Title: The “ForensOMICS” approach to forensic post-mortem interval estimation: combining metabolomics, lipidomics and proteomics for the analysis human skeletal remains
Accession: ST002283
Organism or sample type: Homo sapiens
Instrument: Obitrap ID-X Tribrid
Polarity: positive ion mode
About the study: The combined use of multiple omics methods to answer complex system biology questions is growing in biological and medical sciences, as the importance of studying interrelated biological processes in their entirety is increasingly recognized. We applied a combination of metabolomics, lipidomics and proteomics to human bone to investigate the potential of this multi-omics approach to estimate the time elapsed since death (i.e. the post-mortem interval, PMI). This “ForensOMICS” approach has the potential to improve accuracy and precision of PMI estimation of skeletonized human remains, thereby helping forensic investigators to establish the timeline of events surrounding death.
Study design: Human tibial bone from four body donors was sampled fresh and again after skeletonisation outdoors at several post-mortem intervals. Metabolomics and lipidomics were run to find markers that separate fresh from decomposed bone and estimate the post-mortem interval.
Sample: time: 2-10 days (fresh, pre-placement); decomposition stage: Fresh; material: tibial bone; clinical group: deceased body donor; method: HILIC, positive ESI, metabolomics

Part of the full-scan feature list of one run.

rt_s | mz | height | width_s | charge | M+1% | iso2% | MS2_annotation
122 | 469.2942 | 6.3e5 | 4 | 2 | 52 | - |
122 | 126.0544 | 5.8e5 | 17 | - | - | - | C6H8NO2+
122 | 631.3901 | 5.8e5 | 3 | 2 | 60 | - |
122 | 609.4347 | 5.7e5 | 4 | 2 | 54 | - |
123 | 725.5182 | 5.5e7 | 4 | 2 | 76 | - |
123 | 689.4895 | 3.5e7 | 4 | 2 | 75 | - |
123 | 667.4767 | 3.1e7 | 4 | 2 | 71 | - |
123 | 491.3075 | 1.0e6 | 5 | 2 | 49 | - |
123 | 653.4034 | 6.5e5 | 4 | 2 | 67 | - |
123 | 631.4480 | 6.1e5 | 5 | 2 | 82 | - |
123 | 717.0047 | 5.6e5 | 3 | - | - | - |
123 | 739.0178 | 4.6e5 | 2 | - | - | - |
123 | 680.9767 | 4.6e5 | 3 | - | - | - |
123 | 706.0125 | 4.1e5 | 4 | - | - | - |
123 | 747.5312 | 5.1e7 | 4 | 2 | 79 | - |
123 | 739.5291 | 4.0e5 | 3 | - | - | - |
123 | 312.2521 | 3.7e5 | 3 | - | - | - |
125 | 769.5438 | 5.1e7 | 4 | 2 | 87 | - |
125 | 711.5025 | 3.1e7 | 4 | 2 | 75 | - |
125 | 519.0407 | 2.4e6 | 5 | 3 | 122 | - |
125 | 363.2191 | 2.1e6 | 3 | 1 | 14 | - |
125 | 535.3333 | 1.2e6 | 3 | 2 | 77 | - |
125 | 513.3202 | 1.1e6 | 4 | 2 | 67 | - |
125 | 653.4609 | 8.6e5 | 4 | 2 | 64 | - |
125 | 791.5569 | 5.7e7 | 3 | 2 | 85 | - |
125 | 733.5156 | 4.3e7 | 3 | 2 | 81 | - |
125 | 755.5283 | 4.1e7 | 3 | 2 | 82 | - |
125 | 533.7161 | 1.4e7 | 3 | 3 | 90 | - |
125 | 173.4598 | 1.5e6 | 9 | - | - | - |
125 | 226.1793 | 1.4e6 | 3 | - | - | - |
125 | 697.4873 | 1.0e6 | 3 | 2 | 99 | - |
125 | 675.4738 | 8.8e5 | 4 | 2 | 70 | - |
125 | 805.5717 | 7.8e5 | 3 | 2 | 61 | - |
125 | 827.5841 | 5.5e5 | 5 | 2 | 77 | - |
125 | 930.8439 | 4.3e5 | 5 | - | - | - |
126 | 813.5698 | 3.5e7 | 3 | 2 | 92 | - |
126 | 548.3914 | 2.7e7 | 3 | 3 | 103 | - |
126 | 509.6971 | 2.0e6 | 2 | 3 | 90 | - |
126 | 557.3458 | 1.3e6 | 3 | 2 | 74 | - |
126 | 542.7170 | 7.9e5 | 3 | 3 | 117 | - |
126 | 563.0666 | 3.1e7 | 3 | 3 | 88 | - |
126 | 777.5415 | 3.0e7 | 4 | 2 | 82 | - |
126 | 835.5832 | 2.6e7 | 3 | 2 | 96 | - |
126 | 524.3724 | 1.2e7 | 3 | 3 | 68 | - |
126 | 579.3591 | 9.9e5 | 4 | 2 | 94 | - |
126 | 719.5001 | 8.0e5 | 6 | 2 | 72 | - |
126 | 684.4140 | 7.9e5 | 4 | - | - | - |
126 | 741.5136 | 7.7e5 | 3 | 1 | 23 | - |
126 | 801.5610 | 7.4e5 | 3 | - | - | - |
126 | 518.6981 | 6.8e5 | 2 | - | - | - |
126 | 528.0409 | 6.5e5 | 5 | 3 | 84 | - |
126 | 849.5974 | 5.1e5 | 3 | - | - | - |
127 | 557.3901 | 5.0e5 | 4 | - | - | - |
128 | 533.3725 | 5.9e5 | 4 | - | - | - |
128 | 577.7419 | 2.2e7 | 5 | 3 | 93 | - |
128 | 857.5960 | 1.8e7 | 4 | 2 | 94 | - |
128 | 799.5546 | 1.7e7 | 3 | 2 | 88 | - |
128 | 821.5678 | 1.4e7 | 3 | 2 | 90 | - |
128 | 553.7231 | 1.4e7 | 4 | 3 | 83 | - |
128 | 879.6090 | 1.3e7 | 4 | 2 | 92 | - |
128 | 539.0478 | 1.2e7 | 4 | 3 | 81 | - |
128 | 340.2837 | 5.5e6 | 3 | 1 | 21 | 3 |
128 | 358.2942 | 1.7e6 | 3 | 1 | 18 | - | C20H40NO4+
128 | 623.3853 | 9.7e5 | 4 | 2 | 60 | - |
128 | 601.3721 | 9.2e5 | 5 | 2 | 68 | - |
128 | 336.2521 | 8.8e5 | 3 | - | - | - |
128 | 403.3521 | 7.6e5 | 3 | 1 | 28 | - |
128 | 763.5265 | 6.2e5 | 3 | 2 | 66 | - |
128 | 772.4664 | 6.1e5 | 2 | 1 | 43 | - |
128 | 380.2765 | 5.6e5 | 3 | - | - | - |
128 | 728.4406 | 4.4e5 | 5 | - | - | - |
129 | 592.4174 | 1.7e7 | 4 | 3 | 110 | - |
129 | 338.2679 | 6.8e5 | 3 | - | - | - |
129 | 572.0669 | 6.0e5 | 4 | 3 | 70 | - |
129 | 586.7418 | 5.1e5 | 4 | 3 | 103 | - |
129 | 212.1637 | 4.2e5 | 3 | - | - | - |
130 | 843.5803 | 5.9e6 | 5 | 2 | 103 | - |
130 | 901.6221 | 5.8e6 | 5 | 2 | 97 | - |
130 | 645.3982 | 4.9e5 | 3 | 2 | 76 | - |
130 | 607.0928 | 1.2e7 | 4 | 3 | 98 | - |
130 | 568.3982 | 1.1e7 | 4 | 3 | 89 | - |
130 | 583.0736 | 7.3e6 | 4 | 3 | 125 | - |
130 | 130.1584 | 1.1e6 | 3 | - | - | - |
130 | 461.2895 | 1.0e6 | 2 | 2 | 45 | - |
130 | 439.2765 | 8.9e5 | 3 | - | - | - |
130 | 348.2735 | 8.4e5 | 3 | - | - | - |
130 | 353.2291 | 8.3e5 | 3 | 1 | 20 | - |
130 | 555.0602 | 7.1e5 | 4 | - | - | - |
130 | 483.3023 | 6.9e5 | 3 | 1 | 24 | - |
130 | 601.4166 | 6.5e5 | 3 | 3 | 58 | - |
130 | 295.2254 | 5.2e5 | 2 | - | - | - | C18H31O3+
130 | 377.2296 | 4.3e5 | 3 | - | - | - |
131 | 326.3769 | 1.6e7 | 3 | 1 | 22 | 2 | C22H48N [M]+
131 | 621.7680 | 6.9e6 | 7 | 3 | 103 | - |
131 | 865.5933 | 4.6e6 | 4 | 2 | 100 | - |
131 | 923.6352 | 3.9e6 | 7 | 2 | 105 | - |
131 | 126.0544 | 5.1e5 | 3 | 1 | 6 | - | C6H8NO2+
133 | 332.3300 | 1.1e6 | 3 | 1 | 30 | - |
133 | 298.3457 | 5.3e5 | 4 | 1 | 30 | - | C20H44N+
134 | 304.2987 | 2.4e6 | 4 | 1 | 25 | - |
